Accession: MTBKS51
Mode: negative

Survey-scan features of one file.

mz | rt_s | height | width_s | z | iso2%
741.477 | 907 | 1.8e1 | 6 | - | -
421.232 | 908 | 1.5e1 | 8 | - | -
310.755 | 908 | 1.4e1 | 10 | - | -
234.822 | 908 | 1.7e1 | 4 | - | -
812.454 | 908 | 7.9e0 | 7 | - | -
761.488 | 909 | 2.3e1 | 5 | - | -
805.502 | 909 | 9.1e0 | 5 | - | -
197.859 | 910 | 2.0e1 | 7 | - | -
293.179 | 910 | 3.4e1 | 6 | - | -
637.152 | 910 | 1.1e1 | 4 | - | -
174.868 | 911 | 3.5e1 | 6 | - | -
713.187 | 911 | 2.7e1 | 8 | - | -
925.257 | 911 | 1.8e1 | 4 | - | -
348.744 | 911 | 1.0e1 | 3 | - | -
779.492 | 911 | 7.1e0 | 3 | - | -
102.942 | 912 | 1.3e1 | 4 | - | -
113.927 | 913 | 3.1e1 | 7 | - | -
208.825 | 913 | 2.5e1 | 8 | - | -
325.187 | 913 | 3.6e1 | 12 | - | -
299.780 | 914 | 1.8e1 | 6 | - | -
421.236 | 914 | 1.8e1 | 4 | - | -
174.864 | 914 | 3.2e1 | 9 | - | -
293.184 | 915 | 3.8e1 | 7 | - | -
276.783 | 915 | 1.6e1 | 8 | - | -
172.864 | 915 | 1.2e1 | 5 | - | -
585.381 | 915 | 1.0e1 | 6 | - | -
883.454 | 916 | 9.1e0 | 4 | - | -
815.494 | 916 | 3.1e1 | 5 | - | -
201.856 | 916 | 2.6e1 | 15 | - | -
126.928 | 916 | 8.1e0 | 5 | - | -
102.936 | 917 | 2.5e1 | 12 | - | -
272.791 | 917 | 2.1e1 | 9 | - | -
208.831 | 917 | 2.0e1 | 4 | - | -
817.506 | 917 | 1.5e1 | 5 | - | -
705.481 | 918 | 1.7e1 | 4 | - | -
135.901 | 918 | 1.2e1 | 5 | - | -
759.459 | 919 | 3.9e1 | 6 | - | -
184.864 | 919 | 2.4e1 | 4 | - | -
142.943 | 919 | 1.4e1 | 6 | - | -
789.492 | 919 | 7.5e0 | 5 | - | -
325.187 | 920 | 3.3e1 | 5 | - | -
387.698 | 920 | 1.4e1 | 4 | - | -
189.862 | 920 | 1.0e1 | 4 | - | -
374.714 | 920 | 1.9e1 | 6 | - | -
145.931 | 920 | 1.1e1 | 9 | - | -
713.198 | 921 | 2.6e1 | 4 | - | -
760.467 | 921 | 2.3e1 | 5 | - | -
135.897 | 921 | 1.5e1 | 4 | - | -
817.496 | 921 | 1.4e1 | 7 | - | -
341.728 | 921 | 1.1e1 | 3 | - | -
118.932 | 922 | 2.8e1 | 5 | - | -
925.230 | 922 | 2.3e1 | 5 | - | -
299.772 | 922 | 2.1e1 | 6 | - | -
457.315 | 922 | 2.6e1 | 8 | - | -
293.180 | 923 | 4.1e1 | 15 | - | -
711.510 | 923 | 9.2e0 | 5 | - | -
142.939 | 923 | 7.9e0 | 3 | - | -
394.708 | 923 | 7.4e0 | 6 | - | -
308.749 | 924 | 2.1e1 | 4 | - | -
713.179 | 924 | 2.5e1 | 5 | - | -
374.720 | 924 | 2.0e1 | 3 | - | -
761.481 | 925 | 1.0e1 | 6 | - | -
201.856 | 925 | 2.7e1 | 4 | - | -
925.254 | 925 | 2.2e1 | 5 | - | -
421.224 | 926 | 1.6e1 | 2 | - | -
123.905 | 926 | 1.3e1 | 6 | - | -
486.286 | 927 | 9.1e0 | 4 | - | -
285.787 | 927 | 6.1e0 | 5 | - | -
374.716 | 928 | 2.2e1 | 4 | - | -
185.865 | 928 | 6.2e0 | 3 | - | -
837.478 | 929 | 2.7e1 | 6 | 1 | -
742.498 | 929 | 1.3e1 | 3 | - | -
183.858 | 929 | 1.3e1 | 7 | - | -
699.519 | 929 | 1.3e1 | 4 | - | -
135.897 | 930 | 1.4e1 | 7 | - | -
160.920 | 930 | 7.2e0 | 4 | - | -
815.493 | 930 | 3.4e1 | 10 | - | -
300.789 | 930 | 1.8e1 | 3 | - | -
683.531 | 930 | 1.4e1 | 7 | - | -
290.781 | 930 | 1.3e1 | 4 | - | -
837.491 | 931 | 3.0e1 | 9 | - | -
126.929 | 931 | 1.0e1 | 5 | - | -
232.808 | 931 | 7.1e0 | 4 | - | -
101.930 | 931 | 3.7e1 | 7 | - | -
276.786 | 931 | 2.2e1 | 7 | - | -
123.902 | 931 | 1.2e1 | 4 | - | -
162.842 | 931 | 6.9e0 | 4 | - | -
1206.186 | 931 | 6.1e0 | 4 | - | -
627.434 | 932 | 2.4e1 | 7 | - | -
142.944 | 932 | 8.1e0 | 4 | - | -
497.336 | 932 | 6.1e0 | 7 | - | -
628.447 | 933 | 1.6e1 | 4 | - | -
189.850 | 933 | 1.2e1 | 4 | - | -
114.936 | 934 | 3.8e1 | 18 | - | -
118.900 | 934 | 8.8e0 | 3 | - | -
837.468 | 935 | 2.3e1 | 4 | - | -
738.529 | 935 | 1.0e1 | 4 | - | -
705.459 | 935 | 1.4e1 | 4 | - | -
283.789 | 936 | 1.7e1 | 6 | - | -
376.712 | 936 | 1.5e1 | 4 | - | -
816.519 | 936 | 1.3e1 | 3 | - | -
487.632 | 936 | 1.1e1 | 3 | - | -
185.864 | 936 | 6.3e0 | 6 | - | -
201.858 | 936 | 2.8e1 | 7 | - | -
197.858 | 936 | 1.9e1 | 14 | - | -
805.420 | 936 | 1.0e1 | 5 | - | -
174.866 | 937 | 3.0e1 | 10 | - | -
925.239 | 937 | 2.4e1 | 10 | - | -
218.826 | 937 | 1.7e1 | 7 | - | -
481.335 | 937 | 1.4e1 | 4 | - | -
123.904 | 937 | 1.2e1 | 8 | - | -
272.791 | 937 | 2.0e1 | 9 | - | -
198.862 | 937 | 1.7e1 | 11 | - | -
465.338 | 937 | 9.9e0 | 4 | - | -
714.181 | 938 | 2.0e1 | 3 | - | -
492.111 | 938 | 8.1e0 | 4 | - | -
381.278 | 938 | 3.1e1 | 5 | - | -
293.180 | 938 | 2.9e1 | 11 | - | -
290.788 | 939 | 1.6e1 | 4 | - | -
184.867 | 939 | 2.5e1 | 6 | - | -
201.854 | 939 | 2.3e1 | 3 | - | -
465.330 | 940 | 1.3e1 | 4 | - | -
118.928 | 940 | 2.2e1 | 10 | - | -
383.714 | 940 | 1.3e1 | 6 | - | -
308.755 | 941 | 2.4e1 | 7 | - | -
316.789 | 941 | 1.5e1 | 3 | - | -
471.338 | 941 | 1.4e1 | 6 | - | -
201.857 | 941 | 3.2e1 | 3 | - | -
374.721 | 941 | 2.0e1 | 4 | - | -
197.854 | 941 | 1.9e1 | 9 | - | -
141.923 | 941 | 1.1e1 | 6 | - | -
274.791 | 942 | 2.4e1 | 4 | - | -
145.927 | 942 | 1.2e1 | 5 | - | -
236.828 | 942 | 1.1e1 | 3 | - | -
741.487 | 943 | 1.7e1 | 4 | - | -
278.785 | 943 | 1.0e1 | 3 | - | -
713.185 | 943 | 2.6e1 | 9 | - | -
174.869 | 943 | 2.4e1 | 13 | - | -
325.187 | 944 | 3.6e1 | 2 | - | -
815.496 | 944 | 2.9e1 | 3 | - | -
198.866 | 944 | 1.1e1 | 5 | - | -
637.142 | 944 | 9.8e0 | 6 | - | -
628.439 | 944 | 8.1e0 | 4 | - | -
276.791 | 944 | 1.7e1 | 4 | - | -
102.938 | 945 | 2.1e1 | 9 | - | -
276.787 | 945 | 1.6e1 | 5 | - | -
306.756 | 945 | 1.4e1 | 8 | - | -
392.693 | 945 | 6.7e0 | 4 | - | -
201.858 | 946 | 3.6e1 | 3 | - | -
816.498 | 946 | 2.2e1 | 2 | - | -
272.789 | 947 | 1.6e1 | 3 | - | -
202.860 | 947 | 1.5e1 | 8 | - | -
395.256 | 948 | 9.1e0 | 4 | - | -
374.713 | 948 | 2.5e1 | 3 | - | -
407.267 | 948 | 1.1e1 | 4 | - | -
137.893 | 948 | 7.1e0 | 3 | - | -
406.273 | 949 | 3.0e1 | 6 | - | -
325.189 | 949 | 2.9e1 | 17 | - | -
308.759 | 949 | 1.5e1 | 5 | - | -
494.101 | 949 | 1.1e1 | 5 | - | -
125.932 | 950 | 3.9e1 | 2 | - | -
356.169 | 950 | 1.5e1 | 5 | - | -
613.399 | 951 | 2.9e1 | 6 | - | -
465.330 | 951 | 2.0e1 | 4 | - | -
293.180 | 951 | 2.9e1 | 4 | - | -
815.506 | 951 | 2.8e1 | 4 | - | -
176.863 | 952 | 9.1e0 | 5 | - | -
355.165 | 953 | 3.5e1 | 5 | - | -
183.868 | 953 | 1.3e1 | 4 | - | -
126.932 | 953 | 1.1e1 | 9 | - | -
160.915 | 953 | 9.1e0 | 2 | - | -
479.340 | 953 | 7.9e0 | 5 | - | -
114.938 | 954 | 3.1e1 | 5 | - | -
837.491 | 954 | 2.6e1 | 5 | - | -
235.832 | 954 | 1.0e1 | 5 | - | -
184.865 | 954 | 2.8e1 | 8 | - | -
118.930 | 954 | 2.4e1 | 12 | - | -
210.819 | 954 | 1.4e1 | 3 | - | -
113.929 | 955 | 3.6e1 | 6 | - | -
485.289 | 955 | 2.9e1 | 9 | - | -
208.825 | 955 | 1.8e1 | 13 | - | -
183.860 | 955 | 1.4e1 | 5 | - | -
381.180 | 956 | 1.7e1 | 4 | - | -
214.862 | 956 | 1.0e1 | 3 | - | -
925.214 | 956 | 2.2e1 | 4 | - | -
218.827 | 956 | 1.9e1 | 4 | - | -
162.836 | 956 | 8.5e0 | 5 | - | -
925.234 | 957 | 2.0e1 | 5 | - | -
222.844 | 957 | 2.0e1 | 5 | - | -
135.896 | 957 | 1.3e1 | 4 | - | -
453.339 | 957 | 2.4e1 | 5 | - | -
114.936 | 958 | 2.6e1 | 16 | - | -
837.493 | 958 | 2.2e1 | 5 | - | -
197.861 | 959 | 1.9e1 | 3 | - | -
118.900 | 959 | 1.3e1 | 15 | - | -
627.420 | 959 | 2.0e1 | 4 | - | -
306.754 | 960 | 1.4e1 | 6 | - | -
162.840 | 960 | 1.2e1 | 4 | - | -
264.171 | 960 | 1.0e1 | 6 | - | -
691.538 | 960 | 1.0e1 | 6 | - | -
